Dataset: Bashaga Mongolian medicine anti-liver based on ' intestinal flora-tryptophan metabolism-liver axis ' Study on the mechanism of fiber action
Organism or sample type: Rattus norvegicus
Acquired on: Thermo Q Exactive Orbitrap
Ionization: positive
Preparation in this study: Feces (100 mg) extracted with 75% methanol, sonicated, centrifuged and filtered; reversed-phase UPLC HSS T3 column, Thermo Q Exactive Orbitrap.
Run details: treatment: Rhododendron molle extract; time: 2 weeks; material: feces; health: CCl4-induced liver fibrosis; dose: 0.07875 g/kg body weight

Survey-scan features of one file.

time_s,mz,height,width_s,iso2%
432,277.6669,6.3e5,10,-
432,558.4629,5.7e5,15,-
432,449.2875,5.6e5,17,-
432,302.1855,5.0e5,28,-
432,666.4616,4.0e5,17,-
432,837.4057,4.0e5,11,-
432,663.4442,3.8e5,30,-
434,145.1012,2.2e6,10,-
434,248.1482,2.2e6,12,-
434,620.2977,2.2e6,8,-
434,163.1480,1.9e6,10,-
434,456.3077,1.8e6,6,-
434,192.0654,1.7e6,13,-
434,105.0700,1.7e6,6,-
434,225.1636,1.7e6,8,-
434,167.1066,1.7e6,10,-
434,398.3053,1.7e6,8,-
434,193.1223,1.6e6,10,-
434,410.3265,1.5e6,6,-
434,245.6455,1.5e6,12,-
434,217.1951,1.5e6,10,-
434,287.2000,1.4e6,8,-
434,241.1948,1.4e6,10,-
434,829.5562,1.3e6,8,-
434,286.2559,1.3e6,10,-
434,297.2573,1.3e6,8,-
434,173.1325,1.2e6,17,-
434,257.2260,1.1e6,10,-
434,358.3311,1.1e6,10,-
434,291.1952,9.8e5,10,-
434,400.3608,9.7e5,8,-
434,468.3676,9.6e5,10,-
434,838.5053,9.5e5,8,-
434,237.1847,9.4e5,8,-
434,749.5693,9.4e5,6,-
434,273.1846,9.4e5,10,-
434,117.0701,9.0e5,8,-
434,203.1429,8.6e5,10,-
434,315.2319,8.1e5,15,-
434,189.1273,7.8e5,10,-
